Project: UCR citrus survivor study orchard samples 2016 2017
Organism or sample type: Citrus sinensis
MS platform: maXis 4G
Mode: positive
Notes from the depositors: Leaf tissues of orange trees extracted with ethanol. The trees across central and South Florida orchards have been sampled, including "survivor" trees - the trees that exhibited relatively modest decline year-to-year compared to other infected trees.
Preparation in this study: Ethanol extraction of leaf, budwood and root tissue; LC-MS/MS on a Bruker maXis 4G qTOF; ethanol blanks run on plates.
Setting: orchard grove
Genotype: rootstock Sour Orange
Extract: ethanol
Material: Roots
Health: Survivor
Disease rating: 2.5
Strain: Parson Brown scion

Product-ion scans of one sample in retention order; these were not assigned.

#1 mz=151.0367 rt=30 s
strong (>30%): 123.0417 151.0367
medium (5-30%): 88.0136 122.0160 127.0118 128.0192 129.0214 146.0147 149.0083
weak (<5%): 136.1765

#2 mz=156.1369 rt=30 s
strong (>30%): 156.1364
medium (5-30%): 106.9914 124.9977 126.0233 131.0433 133.0310

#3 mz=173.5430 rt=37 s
strong (>30%): 162.0368 171.0396
medium (5-30%): 99.0241 115.9729 118.0308 128.0182 129.0564 140.0192 148.0356 150.0118 155.0361 158.0022
weak (<5%): 162.8308

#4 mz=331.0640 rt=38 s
strong (>30%): 121.0266
medium (5-30%): 122.0330 127.0318 130.0025 139.0396 147.0743 149.0587 156.0308 169.0648 171.0621 199.1453 206.0088 211.0172 232.0163 262.0610 265.0808 285.0670 310.1622 313.0574 320.0655 320.1537 329.1591

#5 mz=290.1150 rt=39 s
strong (>30%): 200.0836 274.0893 290.1156
medium (5-30%): 133.0617 141.0090 142.0837 143.0269 146.0786 194.0488 201.0885 244.0758
weak (<5%): 101.0584 127.0380 164.0286 181.0183 185.0417 188.0885 206.1016 235.0718 246.1405 258.0293 266.9999

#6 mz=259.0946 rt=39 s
strong (>30%): 259.0962
medium (5-30%): 85.0258 99.0372 145.0383 189.0526 199.0763 203.0397 215.0339 216.9009 217.0490 229.0443 241.1129 244.0776 254.9559
weak (<5%): 112.0724 131.0483 161.9989 195.1125 212.1020 224.0948 246.9884 256.3178

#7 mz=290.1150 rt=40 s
strong (>30%): 200.0831 274.0909 290.1151
medium (5-30%): 93.0311 127.0368 141.0097 142.0831 146.0793 201.0843 202.0784 244.0775 246.0989 246.1258
weak (<5%): 110.0581 143.0304 185.0081 185.0460 190.0412 242.0702 244.9351 245.1150 275.0866

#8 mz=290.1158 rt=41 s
strong (>30%): 200.0846 274.0921 290.1168
medium (5-30%): 141.0126 142.0850 170.0823 202.0799 202.1033 203.0364 229.0966 244.0746 246.0873 246.1094 251.0711 255.0823
weak (<5%): 137.9860 141.1235 146.0856 185.0015 185.0561 189.9681 220.0620

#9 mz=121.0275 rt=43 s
strong (>30%): 121.0271
medium (5-30%): 88.0220 96.9915 103.0602 108.0383
weak (<5%): 78.9856 102.9717

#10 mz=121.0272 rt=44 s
strong (>30%): 121.0285
medium (5-30%): 78.9830
weak (<5%): 96.9921

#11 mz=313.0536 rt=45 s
strong (>30%): 121.0279
medium (5-30%): 122.0286 143.0002 147.0792 159.0486 165.0296 171.9462 180.9713 182.0781 260.9862 268.1508 269.0129 276.1495 278.9435 282.9285 291.8628 293.0496 293.1113 296.0812 298.0897 311.0350 313.0516

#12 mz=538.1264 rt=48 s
strong (>30%): 306.0584 334.0506 538.1276
medium (5-30%): 131.9950 177.0147 179.0463 185.0306 199.0812 209.0029 231.0388 233.0596 256.0370 265.0317 289.0298 307.0547 409.0859 410.0847 418.0678 536.1495
weak (<5%): 500.5102 504.0645 536.6139

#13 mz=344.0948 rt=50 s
strong (>30%): 344.0913
medium (5-30%): 138.0517 160.0756 182.0465
weak (<5%): 103.0394 116.0671 129.9799 138.0237 148.0205 167.0430 168.0361 171.0240 174.0542 180.0652 201.9759 216.0453 220.8280 279.0897 283.0903 300.0466 301.0753 307.1236

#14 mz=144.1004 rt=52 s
strong (>30%): 144.0995
medium (5-30%): 84.9572 97.0273 100.0760 113.9598 114.9614 125.9859 126.9931 127.0305 128.0767

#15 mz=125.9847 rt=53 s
strong (>30%): 84.9590 102.9655
medium (5-30%): 74.9780 81.9001 88.0244 121.0360

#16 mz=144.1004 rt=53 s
strong (>30%): 144.0992
medium (5-30%): 84.9568 102.0124 125.0579
weak (<5%): 125.9804 128.0498

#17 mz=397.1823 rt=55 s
strong (>30%): 397.1807
medium (5-30%): 105.0327 169.9939 185.0319 232.0328 235.0621 246.9909 284.9423 329.8856 364.0843 380.0844 395.0609 395.1086 395.2067
weak (<5%): 158.0862 162.1507 166.0844 203.0458 230.1026 268.0991 374.9782 387.0350

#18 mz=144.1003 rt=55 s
strong (>30%): 144.1011
medium (5-30%): 84.9588 89.0562 99.0423 102.9654 125.9809
weak (<5%): 98.9840

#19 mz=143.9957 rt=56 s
strong (>30%): 102.9611 120.0253 133.0172 143.9997

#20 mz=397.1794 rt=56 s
strong (>30%): 397.1853
medium (5-30%): 105.1085 158.9958 165.0897 167.9986 172.2245 200.9476 203.0510 234.0319 236.0912 237.0660 270.0445 280.0292 285.0297 287.0041 302.0165 345.9547 349.0508 367.9886 371.0298 377.0971 392.8835

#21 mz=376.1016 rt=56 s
strong (>30%): 136.0606 198.0766 374.1061 376.0993
medium (5-30%): 95.0152 124.0385 141.0155 145.0652 151.0396 166.0899 174.0201 174.0951 180.0623 183.1037 199.0772 243.1000 258.0706 260.9706 332.7358 337.1259 353.8735 374.1461

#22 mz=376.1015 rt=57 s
strong (>30%): 136.0604 198.0735 374.1028
medium (5-30%): 83.0469 97.0262 114.9482 124.0372 130.0495 141.0197 151.0390 152.0414 175.1121 180.0658 198.0090 199.0768 215.0282 230.0344 320.6792 323.8669 341.0826 361.0752 376.1031

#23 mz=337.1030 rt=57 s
strong (>30%): 337.1071
medium (5-30%): 85.0308 110.0209 124.0707 145.0208 145.0455 150.0456 156.0093 189.0530 215.0849 223.0431 257.0667 287.0475 290.0450 312.9250 315.0512 317.0639 317.1204 317.9774 318.9833 321.1009 335.0359

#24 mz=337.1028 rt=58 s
strong (>30%): 337.1066
medium (5-30%): 127.0372 151.0394 178.9680 189.0772 207.1024 234.9878 236.8603 243.1004 262.0559 274.9481 289.0143 294.8974 305.0140 311.9708 312.9456 314.0605 320.0450 332.0368 333.9865 335.0405 335.1154

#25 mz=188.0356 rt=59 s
strong (>30%): 188.0348
medium (5-30%): 135.0924 138.9678 138.9957 142.9280 152.1068 153.9547 163.9337 170.0291 177.0265
weak (<5%): 140.0158 159.9650

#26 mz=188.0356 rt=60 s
strong (>30%): 170.0263 188.0373
medium (5-30%): 118.9438 137.0190 166.9694 166.9942 169.0848 176.9841 178.0403 181.9488
weak (<5%): 143.9951 172.1401

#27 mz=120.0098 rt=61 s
strong (>30%): 120.0102
medium (5-30%): 78.9870 96.9995 102.0624

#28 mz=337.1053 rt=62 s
strong (>30%): 155.0315 337.1061
medium (5-30%): 139.0345 145.0502 146.0651 157.0495 180.7945 184.0578 210.9931 211.1027 223.0955 262.7883 263.0417 272.0030 275.0617 286.0927 292.9534 303.1325 307.0150 312.9276 316.1080 317.0955

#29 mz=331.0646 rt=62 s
strong (>30%): 120.0432 121.0269
medium (5-30%): 122.0300 139.0352 149.0595 155.0346 312.0717
weak (<5%): 85.0285 184.0469 313.0755

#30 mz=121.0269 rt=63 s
strong (>30%): 121.0271
medium (5-30%): 96.9948
weak (<5%): 78.9836 102.0097 111.0418

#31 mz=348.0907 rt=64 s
strong (>30%): 121.0272
medium (5-30%): 185.0398 313.0542 331.0552
weak (<5%): 114.9672 122.0356 124.0357 127.0363 141.9815 142.0295 177.0082 179.0312 179.0474 203.0064 209.1149 217.0458 275.7367 278.0709 291.0000 303.0668 312.1046 332.9877

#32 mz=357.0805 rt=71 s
strong (>30%): 147.0427
medium (5-30%): 105.0366 119.0495 148.0467 314.1512 355.0991
weak (<5%): 128.0162 137.0784 143.0005 145.0482 171.0025 189.0847 191.0248 192.0392 198.0173 199.0756 220.0427 230.1287 312.1450 339.0797 348.1432 355.1490

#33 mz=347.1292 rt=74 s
strong (>30%): 183.0644 225.0746 347.1318
medium (5-30%): 138.0565 149.0592 155.0687 165.0530 203.0558 226.0533 226.0770 237.0460 243.0106 285.1264 288.1007 345.1089
weak (<5%): 110.0600 122.0222 123.0430 184.0656 187.1112 315.7490 345.0656

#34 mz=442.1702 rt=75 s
strong (>30%): 121.0635 280.1159 442.1705
medium (5-30%): 147.0430 152.1064 160.0739 220.0611 235.0813 236.0881 281.1179
weak (<5%): 109.0282 122.0669 145.0478 148.0467 148.0751 161.0789 218.0782 221.0646 257.0221 282.1207 408.1356 440.1744

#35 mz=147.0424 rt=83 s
strong (>30%): 147.0416
medium (5-30%): 91.0548 105.0699 119.0481
weak (<5%): 121.9658 130.0099

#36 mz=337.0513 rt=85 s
strong (>30%): 147.0424 337.0514
weak (<5%): 105.0313 119.0473 148.0458 203.0522 293.0517 317.0610 319.0796

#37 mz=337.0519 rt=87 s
strong (>30%): 337.0526
medium (5-30%): 105.0329 120.0792 136.0902 145.0837 147.0254 147.0432 148.0510 159.1065 176.0549 188.0692 201.0838 212.0606 220.0636 229.0705 231.0431 259.7879 274.0543 299.0719 304.1145 335.1009 335.1975

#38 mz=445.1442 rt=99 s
strong (>30%): 179.0800 445.1436
medium (5-30%): 148.0618 149.0717 165.0641 180.0826 197.0908 284.0909 401.1545
weak (<5%): 119.0491 137.0670 166.0672 169.0965 171.0778 185.0979 187.0602 193.0518 339.1137 349.0940 359.1467 386.0385 427.1879

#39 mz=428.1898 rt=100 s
strong (>30%): 121.0639 428.1886
medium (5-30%): 122.0665 130.0488 133.0478 152.1056 410.1387
weak (<5%): 109.0281 127.0380 138.0557 147.0403 153.1102 175.0371 177.0525 193.0482 202.0740 207.0611 259.0995 266.1009 273.0854 382.1442 426.1823

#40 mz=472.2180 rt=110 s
strong (>30%): 469.1661 472.2197
medium (5-30%): 120.0439 124.0401 159.1120 160.0745 161.0582 161.1302 165.0658 167.0690 175.0364 185.0966 187.1481 205.0548 207.0634 295.1017 303.0712 327.1169 389.1221 470.1776 470.2128
weak (<5%): 209.0199

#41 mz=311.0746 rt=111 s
strong (>30%): 105.0333 251.0910
medium (5-30%): 106.0339 142.9377 145.0251 151.9369 154.0849 177.0568 189.0570 191.0622 191.1066 203.1024 219.0904 252.0882 256.0611 265.0685 267.0319 275.1338 279.0369 288.0774 291.1195 293.0773

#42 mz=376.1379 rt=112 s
strong (>30%): 230.1170 376.1374
medium (5-30%): 172.0753 200.0696 202.0872 216.0971 231.1185 243.0888 244.1324 272.1232 273.1306 332.1486
weak (<5%): 144.0830 156.0759 177.0527 177.1220 190.0834 198.0688 214.0853 222.0872 240.0993 359.1361

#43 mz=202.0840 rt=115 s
strong (>30%): 144.0784 172.0758 202.0853
weak (<5%): 93.0720 95.0465 98.9755 105.0713 115.0435 119.0186 128.0597 129.0579 136.0594 143.0626 145.0817 146.0984 152.9466 160.9707 173.0801 179.0619 181.0376 187.0581 190.0638

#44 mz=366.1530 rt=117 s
strong (>30%): 160.0952 207.0645 366.1552
medium (5-30%): 102.0541 161.0999 175.0359 187.1115 189.0516 203.0706 205.0501 320.1474 338.1632 364.2609
weak (<5%): 147.0475 181.0497 187.0370 202.1143 208.0737 313.1826 323.0654 347.1686 352.1451

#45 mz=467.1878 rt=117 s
strong (>30%): 289.0532 467.1895
medium (5-30%): 121.0621 142.8505 147.1117 151.0399 154.0643 159.0781 161.1318 175.0402 177.0563 183.1201 201.1607 203.1761 270.0441 271.0355 313.0481 445.1013 449.1349 452.1597 465.1570 465.2315

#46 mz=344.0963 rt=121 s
strong (>30%): 134.0593 344.0948
medium (5-30%): 135.0655
weak (<5%): 115.0374 116.0484 143.0311 149.0972 150.0898 163.0693 181.0584 212.0404 227.0679 237.1062 246.0880 252.0500 256.0633 297.1293 326.0837

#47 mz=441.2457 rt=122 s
strong (>30%): 441.2432
medium (5-30%): 175.0330 177.0564 203.0481 258.1130 259.0539 259.1152 396.2059 439.1222 439.1812 439.2309
weak (<5%): 133.0617 159.0020 188.0696 195.1408 200.0508 206.0732 221.0608 252.0860 276.1201 377.1294 421.1147

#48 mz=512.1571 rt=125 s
strong (>30%): 229.0842 391.1376
medium (5-30%): 175.0365 230.0875 392.1433 512.1556
weak (<5%): 187.0373 509.1859

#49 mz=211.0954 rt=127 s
strong (>30%): 91.0530 193.0810
medium (5-30%): 91.0273 92.0567 123.0442 130.9778 137.0547 143.9958 145.0671 145.9857 149.0135 152.0442 162.0042 164.0337 173.0220 176.9797 185.0489 188.0481 191.0238 203.0246
weak (<5%): 183.0786 193.1196

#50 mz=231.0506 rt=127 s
strong (>30%): 91.0523 213.0421 222.0482 231.0517
medium (5-30%): 113.0186 127.0380 131.0015 143.0355 149.0099 154.0156 163.0246 168.0551 168.9866 170.9989 173.0494 175.0354 186.9896 200.0516 204.9992 218.0696 229.0355 229.0892

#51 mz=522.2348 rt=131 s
strong (>30%): 209.1515 223.0939 522.2326
medium (5-30%): 121.0267 121.0642 122.0672 149.0941 173.1297 177.0532 207.0637 207.1361 219.0661 219.1795 227.1597 258.1115 367.1306 369.1220 385.1410 387.1903 519.2067 519.2360 520.1756

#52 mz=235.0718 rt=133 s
strong (>30%): 171.0461 203.0701 235.0723
medium (5-30%): 85.0274 98.9747 116.9885 126.9709 127.0305 129.0524 133.0636 162.2008 171.2144 175.0381 177.0090 179.0387 197.0469 201.0056 201.1535 203.0376 219.0168 225.0782 230.0943

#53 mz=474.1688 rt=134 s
strong (>30%): 185.0970 430.1783 474.1688
medium (5-30%): 126.0236 127.0322 175.0410 186.1019 203.0696 223.0588 230.0943 245.0774 431.1830
weak (<5%): 128.0321 129.0270 187.0392 187.0973 204.0723 209.0773 218.0803 371.1026 432.1805 472.1623

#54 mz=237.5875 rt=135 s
strong (>30%): 203.0691 230.0939
medium (5-30%): 127.0312 175.0380 186.1048 187.0384 204.0719 231.0935
weak (<5%): 147.0416 187.1079 232.0893

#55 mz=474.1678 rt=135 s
strong (>30%): 185.0966 430.1785 474.1682
medium (5-30%): 127.0313 186.1039 203.0681 230.0946 431.1812 432.1791
weak (<5%): 126.0224 175.0382 187.0929 204.0718 245.0805 371.1048 430.1116

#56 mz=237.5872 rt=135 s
strong (>30%): 203.0693 230.0928
medium (5-30%): 127.0310 175.0374 185.0987 186.1052 187.0368 204.0714 212.0804
weak (<5%): 176.0393 198.0672 211.0746 214.0977 229.0910 231.0959

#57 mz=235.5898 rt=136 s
strong (>30%): 126.0223 155.0829 183.0790 185.0963 186.1063 203.0686 211.0743 224.0944 227.0720 229.0826 230.0940
medium (5-30%): 127.0275 170.0722 175.0375 183.0473 186.0566 197.0991 199.0741 201.1638 210.0641 211.0492 212.0772

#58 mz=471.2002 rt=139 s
strong (>30%): 229.0845 430.1829 453.1916 471.2024
medium (5-30%): 173.0966 187.0750 197.0943 203.0675 207.0578 211.0718 223.1153 307.2462 341.1240 391.1010 391.1660 392.1856 393.1557 427.1858 429.1662 443.1617 461.1675 469.2314

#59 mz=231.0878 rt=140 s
strong (>30%): 122.0590 159.0431 218.0576 231.0894
medium (5-30%): 93.0677 97.0289 98.9740 128.0270 133.0493 155.0811 159.0010 159.0823 160.0844 163.1467 173.0918 176.9942 186.1026 194.0192 198.0669 205.0815 211.0505 222.0780

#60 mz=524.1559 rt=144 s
strong (>30%): 240.1015
medium (5-30%): 105.0323 118.0634 241.1047 402.1550 403.1495
weak (<5%): 119.0476 127.0350 147.0395 175.0397 181.0909 203.1757 207.0633 208.0691 222.0882 223.0629 224.0992 240.0638 244.1024 285.1301 342.2148 521.2252
